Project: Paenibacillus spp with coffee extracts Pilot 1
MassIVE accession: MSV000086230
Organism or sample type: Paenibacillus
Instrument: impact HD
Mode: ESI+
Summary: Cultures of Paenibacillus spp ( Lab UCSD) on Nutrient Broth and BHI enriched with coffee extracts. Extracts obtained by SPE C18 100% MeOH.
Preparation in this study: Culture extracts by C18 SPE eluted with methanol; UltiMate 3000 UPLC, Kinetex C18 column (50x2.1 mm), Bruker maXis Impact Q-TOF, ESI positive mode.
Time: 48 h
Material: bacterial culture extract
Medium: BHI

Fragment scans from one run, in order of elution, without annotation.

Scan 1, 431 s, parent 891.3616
strong (>30%): 891.3611
weak (<5%): 383.2210 415.1352 416.1435 499.1924 500.1986

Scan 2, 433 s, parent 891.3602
strong (>30%): 891.3600
medium (5-30%): 415.1371
weak (<5%): 104.9598 214.9455 226.9350 383.2198 416.1406

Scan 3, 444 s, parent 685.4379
strong (>30%): 685.4382
weak (<5%): 104.9613 519.2593

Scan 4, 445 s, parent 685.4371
strong (>30%): 685.4376
weak (<5%): 64.9356 104.9595 172.9559 184.8639 519.2571

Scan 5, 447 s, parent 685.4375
strong (>30%): 685.4381
weak (<5%): 186.9708 519.2527

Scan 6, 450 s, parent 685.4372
strong (>30%): 685.4370
weak (<5%): 104.9579 172.9541 519.2566 683.5559

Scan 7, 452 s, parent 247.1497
strong (>30%): 124.0568 148.0603
medium (5-30%): 107.0268 125.0591
weak (<5%): 165.0861

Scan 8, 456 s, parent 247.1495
strong (>30%): 124.0565
medium (5-30%): 83.0234 107.0265 125.0585 148.0589 165.0873
weak (<5%): 149.0618

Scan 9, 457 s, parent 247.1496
strong (>30%): 124.0562
medium (5-30%): 107.0277 148.0593 165.0889

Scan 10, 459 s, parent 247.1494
strong (>30%): 124.0561
medium (5-30%): 107.0270 148.0597 165.0873 166.9830
weak (<5%): 125.0591

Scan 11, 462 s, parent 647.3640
strong (>30%): 647.3655
weak (<5%): 90.9422 104.9584 172.9571 176.0408 186.9741 200.9261 214.9455 226.9353 240.9462 254.9678 266.8734 477.2027 645.4927

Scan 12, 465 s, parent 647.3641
strong (>30%): 647.3647
weak (<5%): 90.9405 104.9588 172.9561 176.0436 186.9711 209.9263 214.9488 226.9283 240.9484 254.9673 608.4173 644.5304 645.5430

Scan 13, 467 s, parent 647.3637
strong (>30%): 647.3622
weak (<5%): 104.9580 172.9541 176.0433 184.8666 186.9716 214.9477 226.9310 240.9467 254.9650 608.4213 609.4235 644.3417 645.4998

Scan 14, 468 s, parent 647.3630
strong (>30%): 647.3633
medium (5-30%): 608.4194
weak (<5%): 104.9582 158.9373 172.9553 175.0107 176.0408 184.8689 186.9712 214.9469 240.9503 254.9628 609.4250 645.5471

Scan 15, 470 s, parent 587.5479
strong (>30%): 587.5471
medium (5-30%): 519.2577 520.2576 585.4452
weak (<5%): 104.9586 123.0881 172.9519 175.0136 186.9733 240.9493 254.9678 357.1445 474.3084 521.2675

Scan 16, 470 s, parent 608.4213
strong (>30%): 608.4181
medium (5-30%): 104.9594 186.9716
weak (<5%): 90.9411 172.9558 176.0434 176.9883 184.8655 214.9477 240.9492 310.2918 329.2401 605.4210 605.4614

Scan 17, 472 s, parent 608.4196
strong (>30%): 608.4197
weak (<5%): 104.9593 172.9524 176.0075 176.0440 177.0442 186.9702 214.9465 228.9630 240.9457 254.9655 268.9814 323.1514 605.4191

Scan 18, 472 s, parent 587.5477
strong (>30%): 519.2577 587.5489
medium (5-30%): 520.2635 585.4461
weak (<5%): 64.9372 90.9414 104.9583 172.9566 176.9892 184.8674 205.0200 214.9474 474.3116 585.5322

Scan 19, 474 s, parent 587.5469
strong (>30%): 519.2572 587.5473
medium (5-30%): 104.9581 520.2596 585.4482
weak (<5%): 172.9533 186.9715 585.5322

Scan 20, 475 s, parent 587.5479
strong (>30%): 519.2586 587.5468
medium (5-30%): 104.9578 172.9550 520.2620 585.4503
weak (<5%): 90.9404 158.9373 186.9704 521.2626 585.5377

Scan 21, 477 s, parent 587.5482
strong (>30%): 519.2584 587.5487
medium (5-30%): 520.2614 521.2687 585.4467
weak (<5%): 104.9592 158.9375 172.9533 176.0405 186.9714 209.9251 485.3503 514.4623 585.5297

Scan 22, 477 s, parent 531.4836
strong (>30%): 531.4829
medium (5-30%): 123.0866 176.0421 184.8656 458.3942
weak (<5%): 104.9565 155.0574 156.9607 160.9929 166.9821 175.0100 176.9874 186.9716 392.3430

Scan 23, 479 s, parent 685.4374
strong (>30%): 685.4369
weak (<5%): 519.2579

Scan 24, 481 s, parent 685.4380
strong (>30%): 685.4377
weak (<5%): 176.9897 519.2515

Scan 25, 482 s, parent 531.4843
strong (>30%): 531.4843
medium (5-30%): 104.9596 158.9374 176.9910 392.3475 458.3896
weak (<5%): 64.9384 123.0862 160.9917 172.9563 176.0423 459.3877 460.4110 529.4056

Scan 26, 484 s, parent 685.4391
strong (>30%): 685.4379
weak (<5%): 104.9594 519.2550 683.4286

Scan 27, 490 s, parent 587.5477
strong (>30%): 519.2582 587.5479
medium (5-30%): 520.2620 585.4506
weak (<5%): 90.9405 104.9592 123.0853 172.9576 176.0432 186.9716 521.2610 529.3795 584.4327 585.5315

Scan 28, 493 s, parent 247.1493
strong (>30%): 124.0563
medium (5-30%): 83.0230 107.0262 125.0601 148.0598 166.0892
weak (<5%): 165.0904

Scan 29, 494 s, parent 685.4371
strong (>30%): 685.4363

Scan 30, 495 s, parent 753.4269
strong (>30%): 685.4362 686.4393
medium (5-30%): 88.0759 687.4415
